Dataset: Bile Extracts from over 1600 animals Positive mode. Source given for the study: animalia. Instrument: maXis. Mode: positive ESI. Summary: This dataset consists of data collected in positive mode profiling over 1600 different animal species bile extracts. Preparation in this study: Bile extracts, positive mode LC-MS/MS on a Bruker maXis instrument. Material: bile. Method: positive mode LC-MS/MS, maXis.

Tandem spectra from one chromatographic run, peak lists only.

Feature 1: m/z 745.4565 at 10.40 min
```
	(200.9552,16%)
	(226.9507,9%)
	(270.9781,17%)
	(325.2094,9%)
	(327.2245,100%)
	(328.2237,18%)
	(329.2141,8%)
	(375.1924,8%)
	(375.2133,10%)
	(377.2313,38%)
	(378.2272,9%)
	(421.2362,10%)
	(539.4374,21%)
	(609.4728,53%)
	(610.4860,28%)
	(611.4833,11%)
	(675.5878,11%)
	(677.4321,8%)
	(677.5337,14%)
	(678.5350,12%)
	(678.5882,16%)
	(679.6194,15%)
	(742.5359,9%)
	(742.6407,8%)
	(743.5095,20%)
	(743.5573,36%)
	(743.6069,38%)
	(743.6827,11%)
```

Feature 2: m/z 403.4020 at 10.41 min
```
	(135.0113,3%)
	(138.9680,3%)
	(164.1353,5%)
	(165.1378,8%)
	(179.1545,14%)
	(193.1726,5%)
	(194.1539,3%)
	(319.3063,3%)
	(333.3119,5%)
	(347.3254,3%)
	(401.3653,4%)
	(403.4000,100%)
```

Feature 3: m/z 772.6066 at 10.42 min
```
	(226.9545,16%)
	(294.9412,4%)
	(353.2369,5%)
	(362.9361,3%)
	(365.1959,4%)
	(401.2314,8%)
	(402.2300,4%)
	(408.2680,3%)
	(634.5764,8%)
	(635.4908,4%)
	(635.5823,5%)
	(701.6049,7%)
	(702.6149,5%)
	(704.4030,5%)
	(704.5114,12%)
	(704.6136,100%)
	(705.6243,39%)
	(706.6089,11%)
	(707.6233,6%)
	(726.5979,5%)
	(769.5145,4%)
	(769.6118,5%)
	(770.5627,8%)
	(770.7032,3%)
	(772.6062,7%)
```

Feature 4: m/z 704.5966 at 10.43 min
```
	(184.0726,100%)
	(185.0768,4%)
	(226.9507,11%)
	(634.5760,4%)
	(701.5927,4%)
	(702.5659,4%)
```

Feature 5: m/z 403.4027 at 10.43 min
```
	(165.1366,5%)
	(179.1540,16%)
	(193.1684,14%)
	(318.2822,6%)
	(332.3213,6%)
	(347.3334,4%)
	(361.2940,4%)
	(384.3631,6%)
	(400.3899,4%)
	(403.4017,100%)
```

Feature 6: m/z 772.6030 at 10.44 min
```
	(158.9626,3%)
	(226.9526,7%)
	(401.2344,5%)
	(402.2268,4%)
	(701.5870,4%)
	(702.6116,4%)
	(704.4157,4%)
	(704.4526,6%)
	(704.6129,100%)
	(705.4709,3%)
	(705.6193,43%)
	(706.5690,8%)
	(706.6257,14%)
	(707.6069,3%)
	(769.5708,3%)
	(769.6277,4%)
	(770.5966,5%)
```

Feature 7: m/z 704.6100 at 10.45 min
```
	(158.9605,4%)
	(184.0725,100%)
	(185.0713,8%)
	(226.9518,13%)
	(634.5326,3%)
	(634.5656,3%)
	(635.5822,4%)
	(701.5292,4%)
	(701.5868,6%)
	(702.5999,4%)
	(704.6119,91%)
```

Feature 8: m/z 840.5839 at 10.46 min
```
	(158.9630,6%)
	(226.8751,4%)
	(226.9483,10%)
	(403.2414,3%)
	(636.4614,4%)
	(704.4359,7%)
	(704.4984,13%)
	(704.6133,100%)
	(705.3716,4%)
	(705.4532,5%)
	(705.5024,3%)
	(705.6197,60%)
	(706.6070,13%)
	(707.5974,3%)
	(707.6299,4%)
	(770.5394,3%)
	(836.5788,3%)
	(837.6399,4%)
	(837.6933,3%)
	(838.6640,31%)
```

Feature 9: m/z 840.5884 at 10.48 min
```
	(158.9660,5%)
	(226.9482,17%)
	(702.5647,5%)
	(703.5460,4%)
	(704.4395,5%)
	(704.6129,100%)
	(705.6078,54%)
	(706.6212,10%)
	(707.6151,4%)
	(836.6602,4%)
	(837.5916,4%)
	(837.6539,8%)
	(838.6581,20%)
```

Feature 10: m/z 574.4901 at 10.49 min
```
	(123.1194,13%)
	(128.1430,12%)
	(254.2707,22%)
	(277.2185,25%)
	(305.2392,19%)
	(319.2511,29%)
	(320.2498,25%)
	(557.5402,14%)
	(571.4278,15%)
	(571.5065,17%)
	(571.5493,16%)
	(571.5895,20%)
	(572.4209,13%)
	(572.5087,17%)
	(572.5637,35%)
	(574.4986,100%)
```

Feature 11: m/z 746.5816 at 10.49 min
```
	(325.2128,7%)
	(327.2232,11%)
	(375.1996,4%)
	(376.1936,4%)
	(377.1780,8%)
	(377.2277,32%)
	(378.2298,9%)
	(421.2327,5%)
	(609.4704,9%)
	(610.4900,5%)
	(675.6089,8%)
	(677.5516,6%)
	(678.4456,4%)
	(678.4915,11%)
	(678.5941,100%)
	(679.4581,4%)
	(679.5137,10%)
	(679.6013,43%)
	(680.5631,11%)
	(680.6048,13%)
	(681.5907,4%)
	(700.5746,8%)
	(701.6202,4%)
	(743.4727,5%)
	(743.5928,21%)
	(744.6050,22%)
	(744.6964,4%)
	(746.5729,13%)
```

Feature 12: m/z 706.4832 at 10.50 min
```
	(184.0729,71%)
	(185.0764,5%)
	(215.1526,3%)
	(226.9550,3%)
	(233.1761,4%)
	(573.4874,4%)
	(703.5002,4%)
	(703.5693,14%)
	(703.6978,3%)
	(704.3544,4%)
	(704.4676,7%)
	(704.6142,100%)
	(706.4807,80%)
```
